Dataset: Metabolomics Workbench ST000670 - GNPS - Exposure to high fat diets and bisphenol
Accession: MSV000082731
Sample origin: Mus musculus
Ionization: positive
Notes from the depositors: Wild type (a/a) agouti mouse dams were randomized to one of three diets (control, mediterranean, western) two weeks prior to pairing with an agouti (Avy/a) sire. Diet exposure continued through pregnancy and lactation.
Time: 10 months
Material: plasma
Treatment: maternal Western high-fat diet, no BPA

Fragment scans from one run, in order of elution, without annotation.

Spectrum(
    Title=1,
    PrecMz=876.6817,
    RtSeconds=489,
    ms2={184.0721: 21.64, 640.5994: 4.87, 653.5439: 1.47, 653.6009: 6.98, 764.5901: 12.68, 777.5255: 2.33, 777.5583: 2.16, 777.5952: 6.81, 786.5844: 1.83, 786.6339: 1.39, 806.5546: 1.58, 806.6018: 3.62, 823.6654: 39.28, 824.6572: 1.49, 825.6673: 1.14, 831.6992: 1.07, 836.6228: 100.00, 876.6848: 80.62}
)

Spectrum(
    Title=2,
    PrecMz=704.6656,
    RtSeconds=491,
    ms2={59.0622: 5.34, 184.0733: 1.95, 262.2538: 10.42, 264.2701: 4.36, 369.3515: 3.58, 407.2542: 4.73, 475.4071: 3.69, 548.4963: 6.74, 579.5330: 100.00, 610.5936: 7.44, 628.5998: 42.72, 642.5820: 19.31, 646.5449: 5.17, 646.5871: 2.15, 646.6166: 8.86, 694.5571: 11.44, 694.6446: 4.46, 704.6665: 27.42}
)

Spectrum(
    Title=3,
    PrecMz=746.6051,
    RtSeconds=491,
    ms2={184.0712: 11.98, 262.2541: 5.63, 369.3543: 5.88, 370.3615: 4.04, 579.5360: 88.33, 605.5839: 6.78, 628.6044: 38.92, 642.5727: 15.30, 642.6147: 4.65, 646.5492: 4.67, 646.5933: 6.73, 646.6185: 4.67, 694.5422: 15.10, 694.5636: 6.05, 704.5479: 13.40, 704.5906: 10.56, 704.6676: 39.45, 746.6068: 100.00}
)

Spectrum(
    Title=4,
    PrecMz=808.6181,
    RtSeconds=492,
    ms2={184.0727: 5.21, 250.2537: 0.73, 264.2681: 5.73, 389.3056: 9.61, 420.3246: 4.15, 600.6052: 3.27, 603.5364: 0.91, 618.6181: 10.30, 625.5157: 2.38, 636.6363: 1.54, 667.6028: 21.53, 749.5077: 2.22, 780.5522: 3.60, 780.6717: 24.23, 790.6074: 0.79, 798.6219: 1.64, 798.6821: 7.89, 808.6083: 100.00}
)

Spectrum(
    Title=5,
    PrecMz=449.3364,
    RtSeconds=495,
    ms2={59.0624: 100.00, 149.0230: 78.42, 167.0305: 6.39, 191.0690: 3.55, 209.0818: 4.86, 261.1507: 4.14, 279.1609: 19.18, 391.2858: 91.46, 391.3178: 3.38, 436.1088: 5.36, 436.3424: 38.77, 436.4814: 14.28}
)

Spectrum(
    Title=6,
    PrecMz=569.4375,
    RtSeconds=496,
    ms2={149.0226: 1.13, 391.2766: 10.05, 391.3178: 16.44, 436.3411: 4.82, 449.3398: 9.79, 478.3498: 8.08, 478.3875: 52.98, 478.5150: 6.06, 569.4335: 100.00}
)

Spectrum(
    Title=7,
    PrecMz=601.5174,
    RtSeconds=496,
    ms2={59.0615: 2.85, 71.0666: 1.71, 391.2775: 11.35, 416.2508: 4.13, 436.3390: 8.46, 449.3405: 15.73, 478.3864: 26.66, 478.4949: 2.95, 513.3775: 3.06, 552.4472: 4.76, 569.3023: 6.44, 569.3627: 12.88, 569.3816: 8.86, 569.4365: 78.22, 569.4754: 10.12, 573.6182: 4.85, 601.5143: 100.00}
)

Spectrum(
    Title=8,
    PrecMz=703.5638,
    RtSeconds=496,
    ms2={184.0732: 4.90, 317.2146: 1.35, 335.2164: 4.40, 359.2550: 1.07, 369.3512: 4.49, 601.4877: 11.35, 630.4836: 1.42, 630.5813: 34.99, 662.5409: 1.46, 662.6038: 100.00, 669.5424: 82.32, 669.6395: 12.43, 672.3547: 1.96, 703.5731: 20.79}
)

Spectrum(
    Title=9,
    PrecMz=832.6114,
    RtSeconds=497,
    ms2={184.0724: 5.88, 358.3098: 0.58, 385.2735: 3.25, 448.3527: 2.20, 627.5328: 1.02, 649.5145: 3.94, 669.6158: 40.60, 691.5990: 2.18, 751.5196: 0.63, 751.5668: 0.83, 773.5069: 4.76, 789.5764: 5.69, 810.6115: 57.71, 832.6071: 100.00}
)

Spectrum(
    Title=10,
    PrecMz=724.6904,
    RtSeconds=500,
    ms2={59.0618: 12.15, 236.2377: 3.74, 238.2543: 3.10, 250.2530: 21.38, 264.2694: 4.89, 268.2627: 3.05, 335.1247: 3.06, 356.2209: 6.22, 369.3535: 7.07, 552.3389: 4.15, 560.5737: 6.44, 572.5789: 8.80, 590.5858: 84.00, 608.5992: 13.78, 648.6343: 2.92, 664.4483: 7.26, 666.6416: 3.08, 724.6909: 100.00}
)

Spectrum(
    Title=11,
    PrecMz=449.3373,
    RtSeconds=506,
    ms2={59.0619: 100.00, 149.0228: 56.79, 165.0929: 2.31, 167.0327: 7.53, 183.0258: 4.85, 219.1358: 2.66, 279.1550: 15.20, 391.2863: 46.26, 429.3712: 58.01, 436.2934: 7.50, 436.3403: 36.67, 449.3388: 70.75}
)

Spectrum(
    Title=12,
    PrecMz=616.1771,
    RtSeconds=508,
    ms2={268.2737: 1.38, 313.2729: 12.26, 327.2894: 18.59, 328.2968: 2.55, 341.3038: 16.16, 341.3384: 1.56, 555.1788: 1.99, 557.1672: 7.29, 579.5327: 100.00, 580.5487: 2.03, 581.5334: 12.96, 614.1797: 3.48, 614.1959: 2.09, 614.4028: 5.37, 614.4652: 2.09, 614.5513: 5.57, 614.5825: 6.96, 616.1790: 38.01}
)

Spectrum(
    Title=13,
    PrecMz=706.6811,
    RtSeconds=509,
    ms2={59.0620: 22.95, 264.2664: 1.93, 381.3000: 1.49, 495.2672: 2.76, 551.3270: 3.28, 604.6017: 2.88, 607.3916: 2.66, 630.6246: 4.31, 636.6292: 2.97, 654.6378: 3.58, 662.6486: 3.82, 663.4513: 7.06, 664.4483: 1.22, 670.6103: 71.14, 680.5831: 1.89, 680.6652: 53.37, 704.4064: 1.82, 706.6823: 100.00}
)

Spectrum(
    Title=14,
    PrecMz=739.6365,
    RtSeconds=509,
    ms2={59.0628: 3.67, 184.0768: 1.57, 264.2720: 2.93, 370.3553: 2.23, 495.2672: 1.57, 495.2869: 1.90, 551.3240: 2.84, 604.6016: 2.44, 630.6083: 5.31, 654.6398: 2.32, 662.6381: 2.26, 663.4536: 7.57, 670.6082: 34.89, 680.6657: 31.96, 706.5169: 3.48, 706.5695: 1.34, 706.6829: 100.00, 739.6363: 20.24}
)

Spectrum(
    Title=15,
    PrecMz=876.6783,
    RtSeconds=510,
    ms2={184.0728: 19.95, 577.5209: 4.50, 599.5033: 2.62, 603.5341: 2.74, 673.5146: 1.49, 706.6776: 1.66, 808.5864: 19.31, 816.5833: 1.64, 817.6019: 3.00, 817.6401: 1.77, 821.6503: 1.51, 828.5250: 1.61, 828.5528: 3.11, 828.6850: 19.80, 856.5449: 2.57, 856.5948: 11.55, 856.6793: 46.41, 876.6840: 100.00}
)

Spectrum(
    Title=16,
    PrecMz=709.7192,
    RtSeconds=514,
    ms2={88.1124: 6.22, 161.1306: 3.50, 243.2121: 4.15, 259.2403: 2.70, 277.2151: 3.69, 287.2717: 3.18, 295.2265: 5.35, 339.2880: 4.80, 367.3217: 4.85, 369.3501: 100.00, 604.5961: 8.53, 631.5639: 14.50, 663.5707: 11.80, 666.5961: 3.50, 666.6219: 3.63, 680.6113: 2.94, 698.6062: 51.66, 709.7231: 16.54}
)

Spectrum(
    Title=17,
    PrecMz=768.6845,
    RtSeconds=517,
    ms2={88.1113: 3.67, 184.0723: 15.11, 185.0770: 2.06, 310.3100: 7.13, 359.0276: 2.27, 361.2667: 2.51, 429.0870: 2.61, 503.1101: 2.78, 616.1822: 1.88, 726.6382: 2.55, 750.6505: 5.79, 758.2230: 28.20, 758.5703: 64.65, 763.1887: 3.13, 763.2484: 2.09, 763.5613: 4.25, 763.6307: 100.00, 768.6851: 13.82}
)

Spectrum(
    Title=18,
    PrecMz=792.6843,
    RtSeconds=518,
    ms2={88.1116: 7.24, 184.0728: 5.14, 310.3144: 2.05, 369.3517: 3.08, 493.3917: 6.42, 575.5022: 4.05, 597.4865: 13.49, 603.5302: 3.06, 721.4579: 2.68, 721.4779: 12.04, 758.5657: 7.39, 763.6290: 14.53, 768.6259: 2.07, 768.6901: 2.22, 780.5513: 100.00, 780.6525: 6.15, 780.6805: 4.71, 783.0047: 2.09}
)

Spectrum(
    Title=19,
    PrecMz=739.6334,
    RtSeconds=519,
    ms2={59.0616: 5.98, 184.0726: 1.80, 334.2056: 1.52, 335.2169: 6.17, 340.3582: 1.15, 359.2189: 1.18, 369.3512: 2.99, 370.3579: 3.51, 371.1831: 2.32, 371.3628: 1.96, 413.2659: 1.05, 606.6199: 18.55, 624.6284: 17.70, 624.6745: 1.04, 703.5645: 100.00, 703.6453: 2.53, 739.6349: 44.04}
)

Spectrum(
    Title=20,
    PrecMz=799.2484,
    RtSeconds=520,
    ms2={59.0608: 3.97, 149.0220: 7.35, 184.0712: 16.53, 335.2223: 3.47, 369.3531: 4.00, 370.3555: 5.43, 371.1805: 7.44, 391.2844: 13.22, 392.2864: 14.12, 606.6223: 9.52, 624.6315: 13.09, 694.6651: 6.46, 703.5654: 87.79, 739.2974: 5.45, 739.4548: 4.24, 739.5301: 100.00, 739.6351: 93.46, 799.2570: 11.76}
)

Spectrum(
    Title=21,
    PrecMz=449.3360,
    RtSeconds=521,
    ms2={59.0617: 100.00, 59.0901: 1.59, 149.0229: 8.76, 177.0072: 3.06, 177.0397: 1.83, 191.0724: 4.76, 195.0164: 19.01, 195.0516: 10.99, 195.0706: 3.53, 219.0569: 13.43, 219.0897: 1.02, 219.1095: 1.53, 237.0403: 3.54, 237.0653: 9.37, 279.0935: 39.14, 279.1611: 2.88, 321.0780: 1.85, 449.3349: 55.52}
)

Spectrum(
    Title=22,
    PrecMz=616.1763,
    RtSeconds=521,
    ms2={59.0575: 1.85, 133.0838: 0.69, 175.1322: 2.78, 237.0609: 0.92, 279.0893: 2.34, 279.1033: 3.34, 449.3119: 10.08, 449.3418: 47.41, 449.3813: 1.06, 497.3875: 1.34, 498.1385: 2.01, 557.1654: 25.27, 599.4373: 3.19, 614.2208: 0.74, 616.1751: 100.00}
)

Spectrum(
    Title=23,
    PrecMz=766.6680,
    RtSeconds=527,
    ms2={88.0800: 0.93, 88.1123: 22.99, 184.0727: 1.64, 282.2794: 1.24, 369.3519: 8.13, 370.3539: 1.51, 493.3862: 0.64, 688.5839: 0.72, 711.5701: 0.85, 723.5303: 1.41, 723.5996: 0.92, 723.6300: 0.74, 737.6205: 13.34, 737.7250: 0.63, 746.4371: 0.63, 746.4547: 0.75, 746.6085: 14.27, 766.6698: 100.00}
)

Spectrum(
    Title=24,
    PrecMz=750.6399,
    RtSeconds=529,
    ms2={88.1118: 3.89, 161.1308: 2.28, 243.2090: 2.23, 287.2709: 2.04, 301.2158: 2.59, 319.2264: 3.62, 369.3510: 94.34, 370.3543: 4.62, 371.3585: 2.52, 397.3812: 3.06, 669.5714: 1.85, 687.5737: 6.40, 703.5651: 20.24, 705.5047: 5.71, 705.5830: 4.17, 722.5099: 4.78, 722.6063: 22.09, 750.6391: 100.00}
)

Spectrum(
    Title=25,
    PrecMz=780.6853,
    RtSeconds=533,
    ms2={102.1271: 3.06, 146.9809: 1.55, 184.0724: 12.89, 185.0759: 1.49, 357.1990: 1.13, 575.5068: 1.34, 597.4857: 6.90, 721.4795: 8.76, 725.5478: 16.48, 725.6244: 4.08, 745.6099: 1.30, 745.6271: 1.85, 761.5984: 100.00, 761.6929: 1.42, 780.6873: 13.48}
)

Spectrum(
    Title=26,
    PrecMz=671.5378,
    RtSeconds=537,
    ms2={264.2583: 1.48, 264.2697: 1.48, 285.1823: 4.93, 303.1929: 2.64, 369.3517: 5.00, 413.2736: 2.31, 429.3726: 2.36, 445.3695: 1.92, 612.5941: 14.93, 614.6175: 2.45, 632.5480: 5.49, 632.6331: 47.34, 636.5967: 2.20, 647.4604: 14.97, 647.5589: 100.00, 647.6282: 2.70, 653.6503: 2.04, 671.5367: 79.79}
)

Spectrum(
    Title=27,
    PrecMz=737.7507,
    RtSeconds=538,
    ms2={88.1123: 28.39, 264.2674: 4.65, 282.2784: 1.06, 369.3504: 1.94, 370.3515: 1.16, 383.3647: 3.42, 384.3718: 3.70, 579.5400: 1.91, 614.6282: 1.30, 632.6337: 18.57, 650.6456: 6.99, 664.6636: 4.62, 672.6264: 22.08, 682.6152: 1.66, 682.6677: 8.23, 702.5841: 1.74, 720.5851: 1.84, 737.7489: 100.00}
)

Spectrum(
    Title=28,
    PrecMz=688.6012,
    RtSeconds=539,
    ms2={313.2808: 3.89, 339.2894: 16.96, 367.3314: 2.71, 369.3327: 5.87, 369.3487: 16.22, 383.3155: 4.62, 415.2593: 3.20, 439.3680: 7.25, 565.5544: 15.22, 565.5850: 6.73, 600.4630: 9.63, 633.5803: 44.36, 634.0725: 3.17, 656.5667: 4.83, 656.6497: 100.00, 668.6201: 13.82, 668.6839: 2.44, 688.5969: 49.15}
)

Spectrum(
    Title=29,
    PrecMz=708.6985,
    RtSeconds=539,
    ms2={59.0616: 23.91, 339.2884: 5.19, 369.3443: 6.05, 395.3495: 3.17, 411.3465: 4.16, 435.3470: 3.08, 575.5082: 3.02, 579.5344: 76.37, 632.6404: 2.42, 633.5708: 3.13, 656.6549: 7.43, 659.6001: 10.55, 663.4583: 2.82, 688.5955: 14.76, 694.4698: 2.39, 694.5372: 12.56, 694.6379: 6.05, 708.6979: 100.00}
)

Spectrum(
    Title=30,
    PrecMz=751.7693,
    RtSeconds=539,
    ms2={102.1264: 9.45, 411.3481: 10.07, 435.3487: 4.74, 575.4995: 5.50, 579.5344: 43.53, 632.6335: 7.69, 656.6683: 4.57, 659.5974: 8.67, 688.6053: 8.50, 694.5418: 5.31, 694.6381: 5.15, 708.5135: 9.27, 708.6038: 15.41, 708.6985: 100.00, 709.1508: 4.75, 710.3842: 17.63, 711.3774: 8.71, 751.7623: 20.13}
)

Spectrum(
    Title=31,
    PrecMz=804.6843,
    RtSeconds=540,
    ms2={184.0717: 28.49, 413.2669: 32.11, 414.2700: 29.58, 579.5338: 26.70, 621.4814: 11.06, 632.6378: 6.57, 688.5952: 6.56, 708.6031: 6.65, 708.6984: 57.39, 710.3839: 46.15, 711.3740: 13.85, 711.4072: 10.49, 745.4781: 9.93, 751.5595: 28.34, 751.6331: 19.09, 751.6585: 7.20, 751.7617: 19.52, 804.6874: 100.00}
)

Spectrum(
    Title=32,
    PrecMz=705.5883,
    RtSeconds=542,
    ms2={59.0618: 8.65, 264.2700: 6.82, 279.1986: 6.67, 369.3522: 38.33, 384.3325: 5.22, 496.2655: 7.52, 552.3298: 11.90, 605.4801: 6.04, 605.5461: 48.34, 646.6505: 28.61, 647.5389: 12.49, 664.4552: 27.56, 664.5208: 5.54, 664.5731: 9.36, 664.5928: 21.09, 664.6549: 9.76, 665.1708: 6.33, 705.5872: 100.00}
)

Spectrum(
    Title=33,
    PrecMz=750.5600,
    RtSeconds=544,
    ms2={88.1137: 7.49, 339.2905: 13.77, 343.1535: 1.27, 363.1780: 1.74, 371.3503: 1.32, 397.3818: 9.74, 478.3905: 11.72, 492.4104: 8.09, 589.6893: 1.11, 591.5683: 38.53, 609.5705: 9.37, 609.5951: 1.69, 626.4440: 2.28, 626.6158: 26.78, 709.3835: 100.00, 709.4344: 2.43, 710.3745: 1.22, 750.5569: 33.15}
)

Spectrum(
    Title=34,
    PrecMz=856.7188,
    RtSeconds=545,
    ms2={184.0727: 32.89, 649.5156: 3.10, 709.3821: 5.87, 750.4136: 1.66, 759.5696: 7.93, 761.5004: 2.26, 773.5175: 2.73, 791.5504: 2.63, 821.5812: 1.91, 831.7079: 4.59, 832.2420: 10.41, 832.5828: 22.79, 832.6791: 1.86, 832.7062: 5.28, 843.9858: 3.16, 846.6971: 100.00, 846.7733: 1.76, 856.7123: 85.50}
)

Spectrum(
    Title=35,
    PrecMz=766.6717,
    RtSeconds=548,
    ms2={88.1127: 14.55, 184.0737: 4.09, 369.3518: 4.72, 450.2992: 1.90, 579.5316: 4.57, 579.5580: 2.81, 581.5462: 2.28, 625.5219: 1.55, 696.5988: 2.36, 696.6901: 2.72, 703.5645: 1.78, 720.5936: 7.73, 720.6662: 2.33, 720.6844: 1.40, 737.5189: 1.95, 737.6194: 67.24, 737.7513: 2.36, 766.6713: 100.00}
)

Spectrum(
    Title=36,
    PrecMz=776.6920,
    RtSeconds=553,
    ms2={88.1116: 6.56, 184.0728: 24.13, 369.3561: 1.37, 711.5543: 1.57, 711.5780: 4.19, 735.5731: 6.56, 735.6528: 1.73, 758.5703: 100.00, 758.6411: 1.13, 776.6913: 18.54}
)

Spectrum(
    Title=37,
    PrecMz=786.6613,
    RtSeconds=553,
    ms2={184.0727: 100.00, 489.3948: 9.85, 599.5051: 11.37, 711.5762: 4.92, 735.5725: 4.80, 758.5699: 62.08, 769.6436: 2.63, 776.5693: 2.56, 776.6869: 20.12}
)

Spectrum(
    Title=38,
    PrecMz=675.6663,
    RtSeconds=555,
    ms2={281.2836: 1.51, 360.3518: 55.86, 638.5806: 2.88, 640.6265: 100.00, 641.6904: 3.60, 641.9124: 3.30, 642.0717: 2.56, 642.1112: 1.75, 642.2806: 9.42, 642.4775: 3.46, 642.6672: 2.42, 642.8801: 1.69, 658.6403: 5.49, 675.6646: 13.99}
)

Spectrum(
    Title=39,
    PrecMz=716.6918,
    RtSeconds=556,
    ms2={59.0619: 30.98, 369.3509: 1.04, 640.6204: 2.13, 680.6186: 16.80, 701.4369: 1.45, 703.5631: 7.51, 703.6981: 100.00, 716.6918: 68.31}
)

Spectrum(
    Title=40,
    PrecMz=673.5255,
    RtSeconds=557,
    ms2={149.1307: 1.00, 358.3393: 3.49, 369.3496: 4.90, 370.3537: 6.26, 371.3578: 4.22, 638.6190: 17.11, 640.6248: 1.12, 642.6342: 100.00, 644.3447: 1.28, 647.4601: 3.99, 647.5723: 13.51}
)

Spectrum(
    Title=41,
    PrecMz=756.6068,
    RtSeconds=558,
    ms2={184.0725: 5.06, 337.2422: 5.22, 355.2522: 10.29, 369.3515: 3.68, 373.2628: 5.33, 439.3784: 3.54, 681.6301: 6.27, 696.5882: 27.91, 714.6024: 3.97, 734.6439: 2.96, 736.6443: 11.40, 745.6241: 3.63, 745.7203: 3.36, 745.7493: 6.58, 747.5665: 3.11, 747.6423: 18.62, 747.7448: 5.20, 756.6089: 100.00}
)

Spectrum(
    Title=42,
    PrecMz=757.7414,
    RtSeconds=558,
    ms2={100.1119: 13.99, 184.0726: 38.88, 355.2516: 65.43, 356.2572: 8.12, 369.3515: 10.11, 373.2624: 42.04, 397.2993: 8.46, 416.3171: 7.94, 635.5270: 7.30, 681.6166: 11.18, 696.5905: 100.00, 697.5916: 42.95, 734.6359: 8.56, 736.6451: 16.99, 745.6300: 14.62, 745.7360: 17.14, 747.6400: 26.26, 757.7426: 45.79}
)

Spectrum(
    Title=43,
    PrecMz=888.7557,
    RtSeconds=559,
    ms2={184.0718: 5.89, 355.2540: 11.99, 373.2652: 5.26, 575.5043: 20.96, 589.4879: 14.53, 591.5002: 23.43, 601.5171: 5.42, 615.4969: 25.22, 696.5891: 11.63, 697.5911: 16.27, 756.5538: 5.55, 756.6083: 34.06, 757.6115: 37.23, 757.7471: 6.52, 758.5691: 18.46, 853.7264: 4.30, 871.7352: 22.94, 888.7648: 100.00}
)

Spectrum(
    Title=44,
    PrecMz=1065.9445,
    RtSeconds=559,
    ms2={149.0221: 11.50, 277.2170: 10.43, 279.1598: 5.36, 391.2855: 75.98, 575.4997: 6.40, 591.4995: 7.14, 597.4889: 7.01, 599.5031: 25.76, 601.5195: 29.59, 613.4825: 39.89, 615.4988: 90.33, 640.6285: 51.27, 675.6684: 16.13, 877.7296: 12.61, 888.7648: 14.07, 895.7341: 94.68, 912.7653: 100.00, 1065.9351: 10.48}
)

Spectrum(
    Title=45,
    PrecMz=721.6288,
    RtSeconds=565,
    ms2={59.0622: 9.10, 313.2755: 3.24, 341.3068: 2.35, 369.3536: 4.60, 370.3555: 5.09, 381.3523: 2.08, 382.3556: 2.02, 383.3682: 10.63, 384.3708: 14.09, 451.2222: 3.92, 580.5370: 6.84, 593.5881: 17.21, 611.6001: 4.02, 616.1801: 1.69, 628.5417: 1.48, 628.6215: 5.34, 686.5958: 6.74, 721.6237: 100.00}
)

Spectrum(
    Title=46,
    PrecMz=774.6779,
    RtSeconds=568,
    ms2={88.1123: 28.17, 184.0727: 4.52, 295.2268: 1.84, 341.2080: 5.26, 369.3520: 8.14, 370.3497: 2.35, 663.5787: 1.84, 687.5637: 9.74, 707.2557: 1.59, 709.5529: 51.76, 709.6298: 18.53, 743.2164: 1.30, 745.5229: 1.30, 745.6217: 89.84, 746.6178: 1.30, 756.5605: 1.81, 772.1815: 1.33, 774.6774: 100.00}
)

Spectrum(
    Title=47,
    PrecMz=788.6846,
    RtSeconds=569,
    ms2={102.1279: 4.67, 184.0728: 39.34, 185.0735: 2.80, 369.3546: 2.35, 489.3920: 12.24, 491.4093: 22.89, 493.4276: 2.38, 517.4240: 1.52, 599.5048: 7.13, 601.5202: 21.92, 687.5702: 2.51, 709.5545: 18.01, 709.6429: 2.25, 745.6224: 21.78, 771.6508: 5.24, 774.5817: 2.51, 774.6737: 55.96, 788.6741: 100.00}
)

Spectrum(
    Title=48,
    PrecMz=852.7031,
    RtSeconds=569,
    ms2={184.0730: 5.72, 491.4121: 3.93, 513.3932: 2.05, 597.4977: 2.02, 599.5024: 4.12, 601.5165: 6.95, 623.4908: 1.68, 745.6252: 2.61, 774.6857: 4.82, 788.6100: 32.03, 788.6702: 20.85, 793.4951: 1.53, 793.6315: 100.00, 794.0717: 1.53, 817.6429: 1.48, 817.6691: 2.44, 819.6382: 1.93, 852.6917: 52.20}
)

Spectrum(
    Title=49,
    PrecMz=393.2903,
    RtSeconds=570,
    ms2={147.1173: 8.71, 149.0225: 24.13, 149.1311: 3.21, 150.0258: 27.71, 151.0265: 13.04, 161.1320: 10.34, 167.0327: 4.36, 168.0371: 6.22, 169.0400: 4.39, 173.1342: 3.95, 175.1542: 4.47, 203.1787: 2.94, 215.1779: 4.52, 257.2305: 2.92, 259.2392: 5.44, 287.2826: 5.72, 369.3523: 100.00, 393.2943: 7.33}
)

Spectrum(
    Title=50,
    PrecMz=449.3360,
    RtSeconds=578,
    ms2={59.0619: 100.00, 149.0218: 40.33, 149.0357: 5.19, 167.0335: 10.31, 279.1572: 8.00, 391.2723: 10.52, 436.3394: 41.09, 449.3401: 40.89}
)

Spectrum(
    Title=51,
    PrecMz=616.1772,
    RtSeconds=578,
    ms2={102.1295: 4.34, 383.2830: 1.60, 390.3055: 1.62, 391.2765: 6.07, 391.2969: 7.05, 436.3455: 10.25, 449.3290: 8.42, 449.3561: 11.83, 557.1687: 10.14, 616.1796: 100.00}
)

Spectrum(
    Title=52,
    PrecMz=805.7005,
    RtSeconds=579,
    ms2={59.0631: 1.21, 184.0725: 22.42, 413.2718: 1.10, 415.2757: 1.25, 616.1779: 2.01, 622.4875: 1.12, 745.6275: 1.09, 746.4915: 1.08, 780.5562: 6.09, 780.6799: 1.34, 786.6024: 100.00, 805.6975: 7.67}
)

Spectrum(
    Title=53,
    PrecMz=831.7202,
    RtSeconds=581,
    ms2={59.0614: 2.59, 184.0725: 4.61, 369.3513: 1.67, 491.4095: 35.47, 493.4261: 36.33, 517.4297: 7.99, 519.4382: 6.81, 547.4732: 2.09, 573.4977: 3.98, 575.5074: 11.74, 601.5196: 32.96, 755.6564: 1.79, 773.6694: 4.39, 790.5545: 1.54, 790.6014: 1.77, 790.6291: 5.53, 790.6916: 100.00, 831.7134: 26.76}
)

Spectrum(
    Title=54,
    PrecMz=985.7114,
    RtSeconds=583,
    ms2={291.2310: 5.97, 347.2561: 1.51, 655.4939: 10.10, 677.4749: 1.47, 925.7837: 3.67, 945.7090: 1.39, 963.7275: 100.00, 980.6058: 1.03, 980.7618: 20.65, 981.2854: 1.90, 985.7118: 95.51}
)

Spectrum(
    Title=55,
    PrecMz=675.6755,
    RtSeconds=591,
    ms2={135.1166: 2.41, 251.0495: 4.69, 254.2481: 1.72, 307.1135: 4.14, 321.3161: 7.38, 338.3409: 40.09, 360.3528: 6.35, 363.1755: 3.52, 419.2346: 1.65, 475.2951: 11.74, 492.4099: 15.75, 615.1736: 6.01, 616.1779: 47.12, 638.5960: 2.04, 640.6288: 17.72, 640.6681: 3.41, 658.6487: 100.00, 675.6768: 20.20}
)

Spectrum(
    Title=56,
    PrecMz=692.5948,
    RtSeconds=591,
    ms2={303.3056: 8.37, 321.3130: 9.70, 338.3408: 55.47, 340.3567: 3.37, 360.3535: 5.20, 363.1698: 4.06, 370.3608: 4.98, 419.2294: 3.74, 475.3092: 6.63, 492.4026: 20.07, 616.1744: 67.72, 640.6338: 44.09, 658.6492: 100.00, 675.5563: 4.64, 675.5764: 13.96, 675.6727: 11.58, 675.6989: 7.12, 692.5943: 29.59}
)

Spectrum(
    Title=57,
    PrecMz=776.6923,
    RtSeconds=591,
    ms2={88.1125: 22.72, 439.3763: 9.33, 467.4105: 30.20, 495.4472: 4.74, 523.4750: 13.40, 551.4976: 12.15, 616.1735: 18.52, 640.6296: 8.09, 658.6558: 19.14, 675.5776: 8.31, 675.6797: 6.23, 692.6072: 9.81, 740.6792: 72.71, 740.7280: 7.98, 747.5971: 18.01, 747.6404: 100.00, 747.7968: 8.43, 776.6957: 53.37}
)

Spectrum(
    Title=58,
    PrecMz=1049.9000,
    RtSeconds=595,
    ms2={184.0723: 16.32, 623.5027: 2.32, 647.5015: 4.13, 671.5029: 1.18, 767.6455: 0.80, 769.6572: 1.24, 793.6547: 0.78, 951.7396: 1.24, 968.7706: 13.27, 992.7007: 0.90, 992.7684: 4.24, 1031.9047: 5.38, 1046.5227: 0.69, 1049.8988: 100.00}
)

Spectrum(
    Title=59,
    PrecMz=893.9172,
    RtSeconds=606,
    ms2={263.2357: 2.29, 299.2623: 1.25, 549.4891: 2.50, 559.4739: 9.45, 559.6914: 1.70, 561.4893: 100.00, 563.5021: 2.62, 573.4894: 13.28, 575.5034: 5.78, 585.4923: 4.55, 587.5057: 14.86, 599.5043: 56.45, 601.5171: 6.63, 603.5376: 2.69, 806.5812: 1.16, 823.7235: 1.30, 841.7302: 17.57, 858.7567: 94.09}
)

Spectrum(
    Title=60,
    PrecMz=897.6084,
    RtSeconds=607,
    ms2={261.2211: 2.73, 263.2371: 5.96, 264.2407: 2.70, 337.2740: 4.69, 338.2779: 2.48, 574.4915: 3.18, 597.4888: 10.73, 598.4927: 19.67, 599.5025: 86.84, 600.5060: 100.00, 601.5219: 14.84, 602.1071: 2.52, 602.5209: 22.77, 626.5240: 3.98, 862.7386: 10.00, 879.7462: 5.47, 880.7466: 96.47, 894.8993: 6.81}
)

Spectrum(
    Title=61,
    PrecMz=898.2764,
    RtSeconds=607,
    ms2={263.2366: 2.31, 264.2402: 1.36, 337.2747: 1.69, 338.2776: 1.21, 574.4929: 1.16, 597.4879: 2.87, 598.4930: 7.07, 599.5046: 47.78, 600.5071: 100.00, 601.5119: 36.45, 602.5234: 8.27, 603.5266: 3.36, 626.5236: 1.41, 862.7366: 1.80, 863.7407: 2.01, 880.7507: 23.55, 881.7540: 26.56, 895.8929: 1.10}
)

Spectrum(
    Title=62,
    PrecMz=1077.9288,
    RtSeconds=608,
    ms2={184.0727: 13.38, 793.6606: 0.53, 795.6763: 2.54, 971.7973: 0.74, 975.7465: 35.28, 1059.9397: 2.77, 1074.4774: 0.60, 1077.9355: 100.00}
)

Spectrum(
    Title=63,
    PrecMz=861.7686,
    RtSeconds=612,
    ms2={237.2221: 2.59, 239.2363: 1.88, 245.2260: 1.33, 263.2363: 3.81, 265.2527: 1.90, 311.2593: 1.49, 313.2741: 2.01, 337.2701: 1.63, 547.4724: 45.36, 549.4883: 79.15, 573.4883: 75.15, 575.5038: 100.00, 577.5162: 2.68, 601.5199: 36.57, 760.5878: 2.31, 829.7271: 3.52, 846.7567: 3.61, 861.7581: 41.19}
)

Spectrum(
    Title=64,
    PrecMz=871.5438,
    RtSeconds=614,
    ms2={523.4723: 1.29, 524.4720: 1.10, 549.4889: 2.23, 550.4946: 2.98, 573.4866: 2.93, 575.5031: 6.29, 577.5225: 1.13, 595.4721: 1.15, 597.4834: 2.01, 598.4937: 1.80, 599.5031: 3.63, 601.5170: 1.50, 604.5377: 1.26, 851.7103: 100.00, 854.7466: 1.24, 855.7460: 1.75}
)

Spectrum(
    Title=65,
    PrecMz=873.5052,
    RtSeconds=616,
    ms2={261.2216: 2.81, 263.2372: 6.80, 264.2405: 2.89, 313.2740: 3.66, 573.4889: 25.27, 574.4926: 35.47, 575.5026: 97.17, 576.5060: 100.00, 577.5193: 12.96, 578.5225: 18.19, 599.5037: 67.58, 600.5069: 78.61, 601.5208: 23.80, 602.5225: 35.52, 838.7380: 9.16, 855.7460: 7.39, 856.7468: 79.15, 870.9754: 6.95}
)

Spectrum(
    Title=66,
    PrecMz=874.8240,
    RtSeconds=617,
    ms2={263.2364: 3.08, 264.2407: 2.12, 573.4880: 5.53, 574.4919: 17.20, 575.5018: 50.72, 576.5072: 100.00, 577.5105: 79.10, 578.5230: 8.69, 579.5262: 7.29, 599.5041: 16.85, 600.5081: 59.53, 601.5120: 60.95, 602.5231: 14.74, 603.5271: 14.39, 839.7392: 4.44, 856.7437: 3.45, 857.7520: 50.46, 871.9752: 3.45}
)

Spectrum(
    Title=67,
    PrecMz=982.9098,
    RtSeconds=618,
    ms2={60.0822: 1.98, 102.1283: 100.00, 939.7701: 3.37, 942.8505: 17.42, 956.7728: 28.93, 956.8564: 72.74}
)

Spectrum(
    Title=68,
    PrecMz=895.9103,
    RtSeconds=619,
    ms2={184.0744: 1.47, 263.2364: 1.54, 313.2744: 1.87, 535.4694: 7.95, 537.4876: 40.09, 547.4722: 2.45, 549.4859: 8.65, 551.5052: 6.76, 561.4889: 46.02, 563.5021: 12.24, 575.5037: 40.84, 577.5201: 8.09, 589.5264: 2.50, 599.5006: 5.40, 623.5046: 3.91, 799.7076: 2.17, 834.6053: 10.07, 834.7532: 100.00}
)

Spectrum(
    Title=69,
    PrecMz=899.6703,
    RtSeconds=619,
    ms2={263.2369: 6.55, 339.2898: 4.33, 575.5027: 17.78, 576.5061: 26.82, 599.5016: 64.19, 600.5048: 80.76, 601.5163: 83.20, 602.5194: 100.00, 603.5360: 11.46, 604.5356: 20.35, 625.5192: 10.61, 626.5228: 25.51, 627.5348: 4.28, 628.5382: 8.93, 864.7510: 13.81, 881.7588: 4.59, 882.7595: 97.33, 896.9052: 8.38}
)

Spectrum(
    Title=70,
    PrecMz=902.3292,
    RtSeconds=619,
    ms2={575.4997: 7.56, 576.5068: 12.90, 597.8628: 26.25, 599.5023: 28.74, 600.5055: 55.76, 601.5165: 54.93, 602.5207: 100.00, 603.5254: 19.87, 604.5311: 22.67, 605.5348: 5.37, 613.8909: 13.12, 626.5209: 10.00, 628.5330: 5.25, 882.7606: 17.09, 884.7684: 6.46, 885.7692: 8.15, 899.7870: 4.45, 902.3246: 54.49}
)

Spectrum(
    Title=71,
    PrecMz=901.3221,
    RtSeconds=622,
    ms2={576.5090: 10.54, 577.5175: 33.08, 578.5240: 82.25, 579.5278: 100.00, 580.5307: 37.03, 596.8594: 7.34, 600.5088: 17.85, 601.5131: 34.68, 602.5191: 22.08, 603.5269: 15.20, 604.5325: 8.81, 626.5240: 19.22, 627.5274: 31.97, 628.5302: 17.27, 860.7715: 16.76, 883.7689: 20.80, 884.7730: 32.27, 901.3212: 18.11}
)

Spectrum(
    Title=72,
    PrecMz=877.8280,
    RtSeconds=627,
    ms2={263.2371: 2.39, 264.2405: 1.72, 265.2507: 2.85, 575.5010: 32.55, 576.5068: 34.48, 577.5122: 100.00, 578.5168: 71.62, 579.5257: 47.27, 580.5286: 34.12, 601.5164: 30.08, 602.5225: 27.18, 603.5270: 69.25, 604.5303: 53.11, 605.5406: 8.52, 606.5452: 7.58, 842.7599: 2.25, 860.7694: 16.93, 874.9852: 3.15}
)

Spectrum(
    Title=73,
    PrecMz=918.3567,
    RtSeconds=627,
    ms2={608.8585: 1.07, 609.8641: 1.27, 610.8692: 1.11, 611.8821: 1.46, 611.9286: 1.51, 612.8868: 18.97, 613.8914: 100.00, 614.8997: 20.36, 615.5140: 1.53, 615.8976: 1.50, 880.7382: 1.11, 912.8008: 1.82, 913.3203: 2.07, 915.4083: 1.90, 918.3497: 93.75}
)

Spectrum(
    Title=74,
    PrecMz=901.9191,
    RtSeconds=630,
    ms2={263.2366: 5.30, 339.2887: 5.61, 575.5021: 6.06, 576.5061: 9.03, 577.5182: 13.81, 578.5217: 20.30, 599.5024: 13.96, 600.5067: 22.52, 601.5156: 100.00, 602.5193: 92.43, 603.5319: 70.46, 604.5348: 70.80, 627.5342: 14.12, 628.5379: 26.05, 630.5534: 5.25, 866.7670: 10.69, 884.7764: 63.28, 898.9111: 6.59}
)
